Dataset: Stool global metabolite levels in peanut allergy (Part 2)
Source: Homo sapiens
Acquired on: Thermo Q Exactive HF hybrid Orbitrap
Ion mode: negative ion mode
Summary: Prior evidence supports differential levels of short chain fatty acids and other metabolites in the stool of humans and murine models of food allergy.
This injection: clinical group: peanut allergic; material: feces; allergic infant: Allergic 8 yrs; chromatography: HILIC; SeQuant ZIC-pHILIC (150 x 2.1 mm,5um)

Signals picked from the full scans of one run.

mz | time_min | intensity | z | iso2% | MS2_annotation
164.109 | 7.02 | 4.6e5 | 1 | - |
164.071 | 7.05 | 4.4e7 | 1 | - |
160.061 | 7.05 | 2.2e6 | - | - | C6H11NO4 [M-H]-
166.053 | 7.05 | 2.7e5 | - | - |
284.114 | 7.10 | 9.4e5 | 1 | - |
243.123 | 7.10 | 8.4e5 | 1 | - |
229.071 | 7.10 | 4.9e5 | 1 | - |
172.061 | 7.10 | 4.6e5 | - | - |
191.055 | 7.10 | 4.2e5 | 1 | 3 |
215.055 | 7.10 | 2.9e5 | 1 | - |
121.057 | 7.16 | 4.5e5 | - | - |
89.023 | 7.18 | 1.6e7 | 1 | - |
318.158 | 7.23 | 3.8e5 | 2 | - |
165.022 | 7.26 | 5.0e6 | 1 | 2 |
91.039 | 7.28 | 3.0e6 | 1 | - |
135.011 | 7.46 | 1.5e6 | 1 | 3 |
292.119 | 7.46 | 7.7e5 | 1 | - |
171.077 | 7.46 | 6.7e5 | 1 | - |
145.555 | 7.46 | 3.9e5 | - | - |
181.036 | 7.46 | 2.7e5 | - | - |
123.988 | 7.51 | 3.6e5 | - | - |
184.072 | 7.57 | 2.0e6 | 1 | - |
116.034 | 7.57 | 1.1e6 | - | - |
130.113 | 7.57 | 9.6e5 | - | - |
146.965 | 7.57 | 4.2e5 | - | - |
321.130 | 7.57 | 3.6e5 | - | - |
239.067 | 7.57 | 2.9e5 | - | - |
355.099 | 7.60 | 4.0e6 | 1 | 2 |
258.134 | 7.60 | 1.1e6 | 1 | - | C12H20NO5-
247.068 | 7.60 | 2.8e5 | - | - |
130.086 | 7.63 | 9.9e7 | 1 | - |
292.104 | 7.63 | 7.6e6 | 1 | 1 |
201.113 | 7.63 | 5.5e6 | 1 | - |
100.052 | 7.63 | 3.4e6 | - | - |
128.563 | 7.63 | 3.2e5 | - | - |
130.113 | 7.65 | 1.1e6 | 1 | - |
137.104 | 7.65 | 7.8e5 | - | - |
128.009 | 7.68 | 2.9e5 | - | - |
585.215 | 7.68 | 2.8e5 | - | - |
155.009 | 7.71 | 4.1e5 | - | - |
128.034 | 7.73 | 5.1e7 | 1 | - |
269.041 | 7.73 | 5.0e6 | 1 | 1 |
197.067 | 7.73 | 3.8e5 | - | - |
228.098 | 7.73 | 3.6e5 | 1 | - |
335.088 | 7.76 | 8.1e5 | 1 | - |
173.081 | 7.76 | 3.9e5 | - | - |
499.156 | 7.76 | 3.4e5 | 1 | - |
206.098 | 7.76 | 2.9e5 | - | - |
230.067 | 7.76 | 2.9e5 | 1 | - |
161.045 | 7.76 | 2.8e5 | - | - |
111.019 | 7.76 | 2.7e5 | - | - |
139.050 | 7.79 | 1.2e7 | 1 | 1 |
135.065 | 7.79 | 3.1e6 | 1 | - |
206.045 | 7.84 | 3.5e7 | 1 | - |
270.098 | 7.84 | 2.8e5 | 1 | - |
191.056 | 7.87 | 4.9e5 | - | - |
218.103 | 7.87 | 4.6e5 | 1 | - |
130.060 | 7.92 | 7.7e5 | - | - |
130.113 | 7.97 | 7.0e5 | 1 | - |
130.059 | 7.97 | 5.9e5 | - | - |
325.113 | 7.97 | 4.4e5 | 1 | - |
202.072 | 8.00 | 1.9e6 | - | - |
130.113 | 8.02 | 8.7e5 | 1 | - |
144.029 | 8.05 | 2.4e6 | 1 | - |
194.082 | 8.05 | 1.4e6 | 1 | - |
137.104 | 8.05 | 8.5e5 | - | - |
126.019 | 8.08 | 3.5e5 | - | - |
162.055 | 8.10 | 1.0e7 | 1 | - |
191.107 | 8.10 | 6.0e6 | 1 | - |
235.097 | 8.10 | 3.9e6 | 1 | - |
117.044 | 8.10 | 3.4e6 | - | - |
190.099 | 8.10 | 2.6e6 | - | - |
160.040 | 8.10 | 1.0e6 | - | - |
215.056 | 8.10 | 5.7e5 | 1 | - |
130.059 | 8.10 | 4.7e5 | 1 | - |
229.108 | 8.10 | 3.4e5 | 1 | 20 |
293.103 | 8.13 | 2.9e5 | 1 | - |
177.040 | 8.16 | 1.2e6 | 1 | - |
230.103 | 8.18 | 9.4e5 | 1 | - |
173.081 | 8.18 | 4.6e5 | 1 | - |
173.056 | 8.18 | 2.7e5 | - | - |
137.035 | 8.21 | 6.0e5 | - | - |
187.061 | 8.21 | 4.5e5 | 1 | - |
148.043 | 8.24 | 1.5e7 | 1 | 3 |
216.098 | 8.24 | 3.4e5 | 1 | - |
159.077 | 8.26 | 9.0e5 | - | - |
260.077 | 8.26 | 4.1e5 | 1 | - |
154.057 | 8.26 | 3.5e5 | - | - |
203.082 | 8.31 | 7.2e6 | 1 | - | Tryptophan, C11H12N2O2 [M-H]-
185.022 | 8.33 | 4.1e5 | - | - |
175.061 | 8.33 | 3.4e5 | - | - |
207.050 | 8.35 | 7.1e5 | 1 | - |
155.046 | 8.35 | 2.8e5 | - | - |
172.007 | 8.42 | 4.8e5 | - | - |
304.103 | 8.45 | 2.8e5 | 1 | - |
179.056 | 8.47 | 5.8e5 | 1 | - |
241.108 | 8.50 | 1.6e7 | 1 | - |
120.049 | 8.50 | 4.1e6 | - | - |
188.056 | 8.50 | 7.7e5 | 1 | - |
251.092 | 8.50 | 6.2e5 | 1 | - |
120.551 | 8.52 | 3.3e5 | - | - |
280.029 | 8.55 | 3.3e6 | 1 | 2 |
170.996 | 8.57 | 6.0e5 | - | - |
215.056 | 8.57 | 4.9e5 | - | - |
283.078 | 8.60 | 2.9e5 | - | - |
217.071 | 8.62 | 4.3e5 | - | - |
93.546 | 8.64 | 9.7e5 | - | - |
187.097 | 8.66 | 2.6e7 | 1 | - |
93.044 | 8.66 | 9.8e6 | 1 | - |
221.066 | 8.66 | 4.2e5 | 1 | - |
236.060 | 8.72 | 4.7e5 | - | - |
243.062 | 8.72 | 3.3e5 | - | - |
144.975 | 8.79 | 2.9e5 | - | - |
232.082 | 8.82 | 2.7e5 | 1 | - |
175.072 | 8.84 | 1.4e6 | 1 | - |
197.012 | 8.84 | 1.2e6 | 1 | 2 |
251.077 | 8.95 | 4.0e6 | 1 | 1 |
177.040 | 8.95 | 7.4e5 | - | - |
215.092 | 9.09 | 6.3e5 | 1 | 18 |
116.071 | 9.12 | 5.7e7 | 1 | - |
122.085 | 9.12 | 4.3e5 | - | - |
222.041 | 9.15 | 1.0e7 | 1 | - | C10H8NO5-
227.023 | 9.15 | 2.2e6 | - | - |
216.087 | 9.18 | 2.3e6 | 1 | - | C9H14NO5-
116.093 | 9.18 | 7.0e5 | 1 | - |
116.048 | 9.18 | 4.0e5 | 1 | - |
105.018 | 9.20 | 2.1e6 | 1 | - |
209.066 | 9.20 | 4.3e5 | 1 | - |
173.056 | 9.23 | 1.1e6 | 1 | - |
149.045 | 9.23 | 3.3e5 | - | - |
215.056 | 9.26 | 1.2e6 | 1 | - |
116.048 | 9.26 | 4.8e5 | - | - |
159.066 | 9.36 | 1.5e7 | 1 | - |
259.130 | 9.36 | 4.3e5 | - | - |
115.076 | 9.39 | 3.2e5 | - | - |
260.114 | 9.41 | 8.5e5 | 1 | - |
114.055 | 9.44 | 1.9e7 | 1 | - |
179.056 | 9.44 | 2.6e6 | - | - |
230.103 | 9.48 | 4.2e5 | 1 | - |
143.034 | 9.48 | 4.0e5 | - | - |
243.124 | 9.54 | 2.2e7 | 1 | - |
121.057 | 9.54 | 7.4e6 | 1 | - |
121.559 | 9.54 | 6.1e5 | - | - |
323.098 | 9.54 | 5.1e5 | - | - |
180.023 | 9.54 | 3.4e5 | 1 | - |
180.110 | 9.54 | 3.3e5 | 1 | - |
257.078 | 9.54 | 2.8e5 | 1 | - |
180.066 | 9.57 | 3.5e7 | 1 | - |
202.048 | 9.57 | 9.4e5 | 1 | - |
190.093 | 9.57 | 6.6e5 | - | - |
223.072 | 9.57 | 3.2e5 | 1 | - |
135.029 | 9.60 | 2.9e6 | 1 | - |
175.061 | 9.60 | 5.2e5 | - | - |
180.021 | 9.60 | 3.1e5 | 1 | - |
180.109 | 9.60 | 2.8e5 | 1 | - |
254.067 | 9.62 | 9.0e5 | 1 | - | C11H12NO6-
202.072 | 9.65 | 3.3e5 | - | - |
182.031 | 9.65 | 2.7e5 | - | - |
173.081 | 9.68 | 5.7e6 | 1 | - | Suberic acid, C8H14O4 [M-H]-
86.036 | 9.68 | 1.2e6 | - | - |
167.059 | 9.68 | 5.4e5 | - | - |
335.050 | 9.73 | 9.4e6 | 1 | 1 | C10H7N8O6-
167.020 | 9.75 | 5.4e7 | 1 | 1 |
168.018 | 9.75 | 5.2e5 | 1 | - |
345.069 | 9.75 | 3.7e5 | 1 | - |
251.003 | 9.75 | 2.7e5 | - | - |
177.040 | 9.77 | 5.0e6 | 1 | 1 |
189.002 | 9.77 | 5.9e5 | - | - |
167.060 | 9.79 | 3.9e5 | - | - |
308.114 | 9.89 | 2.7e5 | 1 | - |
149.045 | 9.92 | 1.4e7 | 1 | 1 |
191.056 | 9.92 | 3.1e6 | 1 | - | Quinic acid, C7H12O6 [M-H]-
246.098 | 9.92 | 4.8e5 | 1 | - |
165.040 | 9.92 | 4.5e5 | - | - |
201.076 | 9.92 | 4.4e5 | 1 | - |
135.029 | 9.94 | 6.8e5 | 1 | - |
174.113 | 9.94 | 5.7e5 | 1 | - |
258.098 | 9.94 | 3.8e5 | 1 | - |
174.077 | 9.96 | 3.0e5 | - | - |
228.088 | 9.99 | 1.5e6 | 1 | - | C10H14NO5-
164.038 | 10.01 | 6.4e6 | 1 | 2 | Methionine sulfoxide, C5H11NO3S [M-H]-
188.092 | 10.01 | 1.6e6 | 1 | - | C8H14NO4-
134.894 | 10.15 | 1.2e6 | 1 | 20 |
179.056 | 10.19 | 1.4e6 | 1 | - |
260.114 | 10.19 | 3.3e5 | 1 | - |
96.969 | 10.21 | 7.4e6 | 1 | 37 |
102.055 | 10.21 | 6.1e6 | 1 | - |
216.088 | 10.21 | 1.4e6 | 1 | - |
197.808 | 10.21 | 1.3e6 | - | - |
195.811 | 10.21 | 8.7e5 | - | - |
199.805 | 10.21 | 4.5e5 | - | - |
202.072 | 10.23 | 2.3e6 | 1 | - | C8H12NO5-
129.019 | 10.26 | 5.5e5 | - | - |
327.087 | 10.30 | 4.0e5 | 1 | - |
245.114 | 10.39 | 3.6e5 | 1 | - |
196.025 | 10.46 | 2.9e7 | 1 | 1 |
152.035 | 10.46 | 8.6e5 | 1 | - |
115.003 | 10.50 | 4.1e5 | 1 | - |
144.975 | 10.50 | 3.6e5 | - | - |
181.071 | 10.55 | 1.1e6 | 1 | - |
